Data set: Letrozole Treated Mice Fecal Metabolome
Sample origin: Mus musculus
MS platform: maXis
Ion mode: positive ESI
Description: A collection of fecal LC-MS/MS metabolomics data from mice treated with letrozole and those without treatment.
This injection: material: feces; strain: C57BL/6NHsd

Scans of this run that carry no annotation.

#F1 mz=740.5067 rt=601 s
99.0754 261
101.0929 171
115.0702 182
117.0875 679
133.0821 334
157.1183 362
173.1142 154
175.1288 999
176.1351 150
177.1087 187
233.1722 562
234.1806 176
295.2002 161
337.1012 236
349.2656 163
447.2925 172
679.4549 209
740.4980 179

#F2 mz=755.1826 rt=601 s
87.0351 199
99.0754 187
115.0713 266
117.0877 560
157.1189 200
159.1322 257
166.1261 232
175.1294 999
176.1307 280
177.1136 174
233.1724 697
291.2170 167
337.1051 595
349.2579 171
365.1299 332
389.2539 178
407.2946 193
679.4583 238

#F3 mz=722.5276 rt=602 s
87.0386 120
99.0761 219
115.0717 274
117.0876 999
157.1192 539
175.1299 786
186.1221 293
215.1434 247
233.1722 943
234.1749 130
244.1643 154
291.2162 271
389.2494 269
447.2933 274
505.3335 250
563.3729 251
621.4224 179
679.4601 225

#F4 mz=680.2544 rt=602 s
337.1039 507
338.1077 112
365.1353 999
366.1388 233

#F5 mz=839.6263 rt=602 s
115.0708 294
117.0863 939
157.1199 360
175.1298 999
215.1430 614
233.1733 964
244.1627 317
273.1851 434
291.2130 592
302.2068 258
309.2244 280
425.3148 393
447.2879 290
465.3445 311
563.3768 328
679.4615 316
795.5435 244
839.6140 368

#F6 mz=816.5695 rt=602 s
101.0916 207
108.0779 190
117.0865 999
133.0820 187
157.1190 922
175.1310 549
176.1324 187
179.1176 191
215.1577 187
233.1710 912
235.1550 185
265.1603 198
291.2136 286
377.2116 180
463.2988 194
465.2628 202
563.3913 219
816.5798 274

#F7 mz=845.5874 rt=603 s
117.0857 863
157.1183 418
175.1306 898
215.1421 456
233.1697 484
291.2179 372
313.1974 342
331.2087 363
389.2491 615
447.2925 832
563.3722 590
621.4118 439
622.4191 339
679.4727 449
842.0961 369
842.6133 471
843.1114 535
845.5909 999

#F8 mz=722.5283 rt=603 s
99.0765 158
115.0726 258
117.0872 885
157.1183 354
175.1303 999
177.1078 192
191.1250 156
215.1430 256
233.1724 852
291.2160 354
349.2600 248
389.2529 221
447.2949 281
505.3442 279
563.3749 210
621.4213 207
679.4632 166
719.5861 176

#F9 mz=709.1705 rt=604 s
99.0753 56
117.0857 103
157.1189 44
175.1309 125
233.1740 115
365.1344 999
366.1396 203

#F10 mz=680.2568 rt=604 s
337.1041 473
338.1067 81
365.1347 999
366.1375 215

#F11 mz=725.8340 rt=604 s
115.0719 413
117.0868 880
133.0836 246
157.1184 417
166.1249 211
175.1299 999
177.1098 245
186.1210 405
215.1423 264
233.1723 557
273.1833 197
291.2138 287
337.1053 213
447.2913 296
467.3049 235
505.3320 194
621.4212 297
725.8307 481

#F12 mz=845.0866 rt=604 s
99.0748 184
117.0864 360
157.1206 352
175.1300 446
186.1204 304
206.1376 185
215.1431 507
233.1718 383
273.1873 209
291.2137 190
447.2940 260
563.3769 209
621.4164 312
679.4648 204
842.1036 430
842.6086 519
843.1061 324
845.0865 999

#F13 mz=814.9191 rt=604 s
99.0809 233
115.0714 291
117.0863 724
133.0822 293
157.1188 753
166.1233 166
173.1193 176
175.1309 999
177.1104 186
233.1759 475
234.1799 162
291.2233 154
327.1974 143
337.1038 150
338.2229 154
349.2541 193
524.3395 173
811.5677 160

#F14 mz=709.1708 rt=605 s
117.0868 88
157.1190 72
175.1298 197
233.1729 97
291.2174 51
337.1021 59
365.1350 999
366.1375 263

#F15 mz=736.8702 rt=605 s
87.0403 350
99.0773 210
115.0708 558
117.0878 955
133.0831 369
157.1185 459
159.1323 231
175.1299 999
197.1120 177
233.1741 619
234.1772 218
331.2505 181
375.2293 179
389.2464 195
447.2920 352
505.3412 282
621.4189 215
727.4412 185

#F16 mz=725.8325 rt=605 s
99.0754 279
115.0721 231
117.0868 894
157.1197 528
175.1297 999
186.1193 301
215.1437 233
233.1716 902
244.1624 270
273.1909 295
291.2147 261
389.2523 259
447.2851 327
505.3333 293
563.3747 376
621.4189 365
679.4630 459
725.8339 619

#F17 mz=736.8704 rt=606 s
99.0755 230
115.0733 537
117.0860 920
133.0826 174
157.1184 340
159.1340 186
175.1295 999
176.1368 284
186.1212 172
215.1417 140
233.1747 779
234.1814 151
291.2133 485
349.2588 148
371.2270 141
505.3383 271
621.4231 190
669.4099 139

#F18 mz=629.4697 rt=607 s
108.0800 228
115.0721 371
117.0883 681
133.0814 277
157.1180 366
175.1285 999
191.1319 305
209.1345 253
233.1746 743
291.2149 315
361.2188 262
389.2505 405
447.2904 299
505.3346 307
521.3342 226
563.3729 224
579.3735 397
621.4200 335

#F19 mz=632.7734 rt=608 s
115.0723 428
117.0868 999
157.1198 316
175.1304 676
191.1293 399
215.1434 329
233.1716 928
347.2041 306
365.1403 287
389.2487 410
405.2437 355
447.2921 599
463.2854 274
505.3326 301
521.3331 287
535.3422 351
563.3810 558
621.4158 287

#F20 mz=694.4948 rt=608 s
99.0754 371
115.0704 360
117.0879 915
137.1030 164
157.1186 566
175.1299 999
177.1088 220
186.1253 222
191.1260 259
233.1714 747
291.2138 479
389.2556 214
405.2462 167
447.2901 247
491.3185 188
563.3763 160
621.4168 198
679.4599 185

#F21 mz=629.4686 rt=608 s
115.0705 429
117.0887 905
118.0921 178
157.1201 952
175.1291 999
226.9509 293
233.1735 911
291.2161 455
365.2534 201
389.2499 436
447.2884 457
463.2950 224
505.3529 307
521.3301 245
563.3765 196
579.3741 249
621.4089 207
622.4188 236

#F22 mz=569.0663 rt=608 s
117.0885 286
175.1262 200
233.1716 451
273.1791 194
284.8091 198
291.2146 220
322.7028 206
331.2096 589
380.2386 354
389.2495 803
390.2528 360
438.2963 440
447.2905 778
467.3016 193
467.8023 261
505.3258 999
563.3791 549
564.3792 229

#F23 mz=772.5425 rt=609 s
99.0747 139
108.0833 148
115.0715 301
117.0867 519
133.0804 150
157.1168 565
159.1337 172
175.1303 999
197.1094 174
233.1711 747
281.1911 229
291.2136 220
309.2262 201
349.2574 178
419.2574 146
709.4574 142
737.5002 167
772.5385 259

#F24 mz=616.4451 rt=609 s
117.0862 999
157.1198 439
175.1291 758
186.1243 267
233.1715 695
291.2161 258
303.1727 261
313.1967 293
337.0999 332
361.2181 301
371.2372 284
389.2464 356
419.2700 359
447.2907 315
477.3018 358
505.3342 502
563.3766 345
593.3892 314

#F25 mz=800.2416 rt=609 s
99.0792 174
115.0714 301
117.0882 440
133.0822 201
157.1199 356
158.1228 217
175.1281 999
177.1092 234
177.1256 185
191.1268 125
195.1206 196
215.1612 370
233.1732 714
291.2148 496
292.2230 193
407.3069 160
465.3425 132
797.5430 142

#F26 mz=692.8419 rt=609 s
115.0700 123
117.0875 384
133.0813 123
157.1180 286
173.1125 141
175.1294 999
215.1562 104
233.1733 384
263.1862 108
291.2120 295
407.2977 120
447.2869 112
463.2809 106
505.3382 136
593.3895 111
623.4015 122
637.4059 116
679.4617 122

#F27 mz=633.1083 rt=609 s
115.0695 468
117.0870 647
133.0849 383
157.1172 683
175.1300 999
233.1711 605
331.2044 273
337.1037 260
347.2019 251
389.2434 529
405.2428 391
417.2602 286
446.2904 248
447.2945 523
475.2993 281
505.3302 563
521.3296 280
621.4158 512

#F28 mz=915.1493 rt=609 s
87.0385 136
99.0767 186
101.0897 150
115.0695 340
117.0859 339
157.1167 374
161.1154 132
175.1314 459
215.1599 270
233.1748 630
270.7049 244
291.2128 201
447.2969 180
465.3402 140
535.3434 199
912.6775 208
912.9412 129
915.1472 999

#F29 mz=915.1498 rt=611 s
115.0728 245
117.0869 418
157.1192 350
159.1345 396
175.1292 470
233.1733 449
244.1647 150
262.1922 166
273.1898 221
288.1936 259
291.2138 293
313.1968 168
386.7988 166
535.3630 177
767.5173 181
912.6665 414
913.1603 300
915.1483 999

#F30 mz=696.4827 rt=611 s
115.0702 321
117.0871 589
157.1182 359
175.1291 999
177.1110 140
197.1114 167
215.1405 267
226.9486 150
233.1728 758
291.2153 292
371.2332 142
389.2465 220
419.2542 143
447.2913 200
505.3336 280
621.4175 170
693.5641 338
696.4836 152

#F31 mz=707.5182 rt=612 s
115.0715 51
117.0872 167
157.1197 63
175.1301 139
233.1712 116
291.2131 65
365.1340 999
366.1363 230
367.1414 45
447.2924 42
679.4612 61

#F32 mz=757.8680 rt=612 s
99.0781 151
115.0714 405
117.0880 999
151.0816 141
157.1183 493
175.1298 780
176.1380 164
186.1235 189
215.1422 272
233.1716 393
244.1643 212
252.1585 133
291.2141 188
337.1006 771
445.2298 391
447.2968 141
505.3330 163
737.4974 149

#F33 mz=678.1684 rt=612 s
175.1291 42
337.1031 532
338.1069 90
365.1347 999
366.1379 201

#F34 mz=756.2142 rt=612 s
99.0755 239
117.0866 999
157.1187 391
175.1298 997
215.1637 389
223.1395 188
233.1717 631
234.1738 165
291.2153 287
337.1045 804
338.1017 346
349.2592 229
365.1352 172
389.2469 170
392.2664 177
405.2630 153
445.2303 468
723.4787 204

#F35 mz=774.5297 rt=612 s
89.0562 142
101.0915 166
115.0714 191
117.0876 628
133.0830 267
157.1194 589
159.1378 158
175.1317 999
177.1155 120
233.1727 725
234.1752 138
291.2184 269
349.2600 118
433.2753 119
477.3018 119
737.5112 164
772.8749 128
774.5201 239

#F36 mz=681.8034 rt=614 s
233.1718 44
337.1028 510
338.1063 106
365.1338 999
366.1374 302
367.1394 51

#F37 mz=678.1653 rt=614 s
175.1304 48
233.1725 49
337.1031 493
338.1054 102
365.1340 999
366.1384 203

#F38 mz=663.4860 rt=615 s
117.0869 649
157.1192 447
175.1303 999
233.1701 856
234.1743 226
291.2171 242
337.1066 286
349.2541 236
381.2438 199
389.2482 265
391.2294 272
447.2842 435
477.3120 213
505.3429 252
507.3005 226
535.3378 248
563.3748 260
621.4229 271

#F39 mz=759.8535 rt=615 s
115.0729 362
117.0858 496
133.0806 236
157.1206 616
159.1349 232
175.1297 999
176.1342 183
233.1704 540
291.2103 480
297.1846 181
337.1041 269
389.2585 183
419.2721 277
435.2576 194
445.2296 713
491.3211 220
621.4182 217
759.8551 297

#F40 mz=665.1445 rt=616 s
99.0764 201
117.0853 721
133.0843 185
157.1172 521
173.1139 230
175.1306 999
177.1087 255
233.1737 725
291.2144 358
337.1040 236
349.2544 223
351.1198 190
405.2438 238
447.2955 271
449.2704 268
563.3797 199
621.4182 338
637.4184 196

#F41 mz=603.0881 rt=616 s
117.0889 421
175.1293 755
215.1563 207
233.1716 375
331.2061 251
365.1365 323
375.2335 695
389.2518 291
431.2971 223
433.2791 679
447.2895 389
460.2962 223
460.8006 208
467.3173 216
491.3222 292
505.3350 377
549.3629 378
563.3777 999

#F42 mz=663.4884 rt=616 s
99.0766 190
115.0712 266
117.0870 709
133.0831 179
157.1208 460
175.1307 999
186.1179 203
216.9222 177
233.1728 886
291.2157 237
311.2054 163
337.1051 156
447.2923 181
503.3356 168
535.3420 167
563.3809 231
621.4259 181
623.3969 321

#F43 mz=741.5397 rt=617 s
101.0915 238
115.0716 466
117.0863 887
133.0830 210
157.1195 612
175.1304 999
177.1099 296
186.1254 289
215.1633 255
233.1738 860
239.1471 187
291.2150 342
349.2582 210
447.2844 250
505.3251 250
563.3745 238
612.3865 223
680.4504 220

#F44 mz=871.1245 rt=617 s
115.0704 269
117.0878 450
157.1199 384
175.1306 967
186.1211 248
233.1731 539
264.1799 236
273.1831 366
291.2133 275
331.2285 295
407.3007 218
447.2946 237
563.3687 206
621.4240 237
737.5150 290
868.6541 265
869.1466 220
871.1183 999

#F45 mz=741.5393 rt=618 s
99.0766 238
117.0876 603
133.0829 343
157.1192 733
175.1301 940
177.1082 194
233.1716 999
255.1544 201
291.2126 507
350.2575 190
423.3016 261
427.2440 205
447.2947 247
467.3065 228
505.3390 218
563.3729 263
679.4589 208
737.5079 218

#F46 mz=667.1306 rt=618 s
99.0749 163
115.0698 506
117.0874 999
157.1149 317
175.1288 686
215.1635 213
233.1733 596
291.2163 502
337.1067 258
349.2547 157
361.2209 234
371.2396 214
389.2471 264
447.2879 191
505.3317 232
507.3114 263
593.3862 180
621.4222 250

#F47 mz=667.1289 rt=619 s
115.0709 328
117.0873 999
157.1188 595
175.1299 961
186.1201 358
215.1560 283
216.1350 221
226.9501 327
233.1734 619
291.2129 464
331.2027 235
389.2472 445
391.2250 313
447.2866 410
449.2691 326
505.3336 538
621.4229 339
623.4045 252

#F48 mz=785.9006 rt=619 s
87.0391 238
89.0553 253
115.0702 326
117.0864 445
133.0816 345
157.1215 700
175.1310 999
186.1174 221
233.1729 774
273.2010 207
291.2123 359
337.1021 208
365.1325 266
445.2259 252
475.3073 256
505.3302 239
533.3526 205
679.4664 306

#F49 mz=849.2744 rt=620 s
99.0775 239
115.0742 299
117.0867 309
133.0824 196
157.1156 405
158.1218 211
159.1364 136
175.1300 999
210.1119 201
215.1607 274
233.1723 541
234.1778 150
273.2066 175
323.2076 194
337.1050 158
349.2599 233
582.3878 138
639.4678 147

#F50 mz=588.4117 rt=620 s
117.0874 563
157.1154 266
175.1286 559
186.1198 258
226.9459 199
233.1720 317
273.1683 189
313.1970 166
337.1026 267
338.1140 173
389.2506 529
390.2498 211
438.2868 338
445.2756 158
447.2909 999
505.3352 568
563.3764 502
564.3774 245

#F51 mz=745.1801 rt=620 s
115.0700 285
117.0862 706
118.0897 214
133.0834 335
157.1199 780
175.1314 945
226.9502 198
233.1717 999
244.1646 205
291.2195 404
389.2580 238
429.2789 271
447.2775 200
505.3299 212
563.3691 299
679.4615 291
737.4941 202
745.1766 316

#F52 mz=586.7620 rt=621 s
117.0866 448
157.1185 342
175.1295 999
233.1716 523
255.1544 273
273.2104 197
331.2089 245
332.2118 242
337.1044 199
349.2448 234
351.2249 218
365.1271 268
389.2495 454
409.7623 211
438.2813 287
447.2972 833
505.3311 775
563.3799 669

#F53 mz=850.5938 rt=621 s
99.0793 163
115.0720 164
117.0870 999
157.1181 719
175.1303 942
197.1144 257
215.1601 263
226.9504 208
233.1710 476
234.1797 214
273.1952 182
291.2142 224
292.2163 185
337.1045 167
349.2586 345
613.4407 171
848.9438 178
850.5990 243

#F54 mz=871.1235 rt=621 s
99.0751 275
115.0721 370
117.0871 737
157.1189 551
175.1295 818
186.1206 658
215.1428 399
233.1723 892
244.1631 472
273.1839 520
291.2155 460
389.2486 305
447.2925 313
505.3343 345
563.3756 276
679.4623 283
737.5043 283
871.1230 999

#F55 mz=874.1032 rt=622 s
117.0864 206
157.1186 219
175.1281 211
186.1206 499
206.1384 192
215.1408 274
233.1716 322
244.1618 278
273.1844 377
389.2604 286
447.2939 239
505.3361 253
563.3737 243
737.5030 281
871.1263 559
871.6243 805
872.1226 489
874.1051 999

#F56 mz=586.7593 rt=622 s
115.0702 270
117.0875 424
157.1195 468
159.1330 269
175.1293 999
233.1723 597
313.1959 358
331.2129 244
337.1054 233
371.2437 291
387.2321 235
389.2464 802
447.2975 984
467.3016 238
505.3319 763
506.3416 329
563.3714 484
564.3717 262

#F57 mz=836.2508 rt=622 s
87.0414 197
115.0695 396
117.0873 878
157.1206 665
175.1302 881
176.1242 163
177.1093 283
215.1433 268
215.1597 247
233.1705 999
250.2009 242
291.2151 375
337.1012 177
407.3150 213
430.9083 279
496.3345 171
680.4531 236
822.5753 164

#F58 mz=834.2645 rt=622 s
87.0386 280
115.0718 190
117.0867 749
118.0911 153
133.0827 301
147.1006 200
157.1188 657
159.1359 295
166.1256 159
175.1288 999
215.1603 284
233.1702 406
291.2145 347
349.2531 246
400.3012 195
407.2993 162
832.2538 148
832.5404 154

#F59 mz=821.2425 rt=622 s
87.0400 206
117.0867 635
133.0836 206
157.1172 403
175.1291 999
176.1344 151
177.1067 176
186.1206 232
215.1636 170
233.1743 974
291.2144 242
349.2527 233
359.2220 207
375.2425 156
425.3226 167
818.5667 182
819.5951 168
821.2375 198

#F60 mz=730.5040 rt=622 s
117.0874 999
133.0819 191
157.1180 444
165.0997 196
175.1293 849
197.1128 196
233.1725 757
261.1307 185
263.1812 244
291.2152 187
337.1017 218
419.2557 203
447.2867 289
449.2709 204
493.2924 196
505.3242 195
521.3326 244
651.4342 215

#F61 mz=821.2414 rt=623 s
87.0367 124
115.0694 249
117.0865 258
147.0961 173
157.1206 241
159.1347 207
175.1290 999
186.1255 138
215.1645 121
233.1738 328
291.2136 219
337.1050 193
349.2536 214
405.2454 142
408.3078 119
488.3155 119
818.2225 177
821.2354 250

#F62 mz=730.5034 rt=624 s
99.0757 429
115.0720 331
117.0864 999
133.0823 304
157.1192 749
175.1290 923
191.1268 219
197.1144 183
215.1617 289
233.1718 993
253.1649 182
291.2150 511
313.2720 189
337.0993 184
351.2425 189
447.2911 189
463.2821 208
563.3729 188

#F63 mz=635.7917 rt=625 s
117.0885 775
157.1177 330
173.1140 296
175.1307 999
186.1195 649
201.1274 276
226.9480 319
233.1717 713
263.1808 291
361.2193 447
365.1291 459
389.2460 539
419.2708 278
447.2861 297
482.3185 282
535.3477 453
563.3727 439
593.3979 268

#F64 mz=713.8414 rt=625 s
99.0761 208
100.0798 186
115.0732 275
117.0870 787
133.0813 164
157.1195 626
175.1305 999
176.1343 167
177.1085 338
215.1616 280
233.1736 636
234.1734 197
235.1500 174
273.1815 199
291.2165 256
347.2032 206
637.4164 194
695.4529 220

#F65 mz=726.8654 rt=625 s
99.0760 169
115.0703 275
117.0872 573
157.1178 400
173.0922 151
175.1305 999
177.1107 184
233.1724 741
244.1633 135
251.1877 142
291.2182 179
337.1039 229
389.2458 173
405.2412 178
438.2879 179
483.3040 129
563.3745 148
679.4595 137

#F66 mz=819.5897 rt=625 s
99.0777 167
115.0709 405
117.0860 686
133.0805 148
157.1174 435
159.1369 148
175.1285 946
177.1094 257
215.1430 183
215.1631 279
233.1718 999
238.1429 143
291.2156 157
341.2139 139
349.2505 135
407.3042 139
428.2942 132
679.4550 133

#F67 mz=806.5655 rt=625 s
115.0712 500
117.0875 659
133.0820 164
157.1169 334
175.1297 999
176.1340 249
177.1114 347
233.1698 414
239.1453 180
261.7046 176
283.1756 186
291.2166 164
393.2100 246
464.8255 192
603.4012 168
604.4274 245
799.5096 169
806.5697 334

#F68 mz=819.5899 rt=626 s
99.0739 256
115.0697 293
117.0876 643
133.0833 237
157.1193 460
158.1227 161
159.1325 241
175.1297 999
176.1313 170
215.1586 295
233.1727 443
291.2156 586
349.2605 185
407.2927 240
447.2907 318
460.3094 188
562.3700 156
817.9061 164

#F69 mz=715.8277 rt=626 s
115.0716 524
117.0860 659
157.1196 559
173.0947 266
175.1275 495
186.1203 256
195.1437 275
233.1722 999
291.2122 398
349.2574 295
389.2431 297
439.2787 339
447.2916 251
565.3531 306
637.4028 343
667.4215 252
709.4747 260
713.5027 273

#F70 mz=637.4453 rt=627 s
99.0773 320
115.0709 406
117.0873 999
157.1191 613
175.1312 740
186.1187 269
233.1704 779
291.2134 370
361.2182 329
389.2470 327
419.2601 442
447.2906 617
477.3006 390
505.3327 432
563.3788 390
593.3835 406
621.4191 456
634.1772 274

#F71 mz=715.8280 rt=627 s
115.0708 344
117.0865 692
157.1189 490
175.1294 999
177.1065 223
186.1196 298
191.1262 199
215.1586 204
233.1717 644
234.1744 208
337.1000 273
347.2046 212
405.2506 219
447.2928 422
479.2864 219
535.3460 232
579.3638 211
665.4460 231

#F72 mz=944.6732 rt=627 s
101.0907 233
115.0707 371
117.0856 456
157.1142 213
159.1355 256
175.1256 305
230.1503 188
233.1726 310
244.1637 248
270.7062 197
273.1902 218
349.2552 223
407.2975 228
459.8308 168
941.6944 470
942.1954 356
942.6937 419
944.6756 999

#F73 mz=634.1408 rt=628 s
115.0706 505
117.0869 999
157.1180 737
175.1293 711
186.1202 495
226.9476 488
233.1742 706
291.2131 451
389.2473 459
419.2599 616
447.2867 904
453.2902 419
477.3035 553
505.3274 522
535.3399 399
563.3710 585
593.3800 353
621.4222 398

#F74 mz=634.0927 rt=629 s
115.0626 215
117.0767 999
157.1050 603
175.1151 709
186.1060 260
233.1538 597
291.1889 291
351.1945 191
389.2185 490
419.2220 287
447.2547 459
453.2577 221
477.2635 249
505.2911 528
535.3041 208
563.3273 359
593.3322 235
621.3657 321
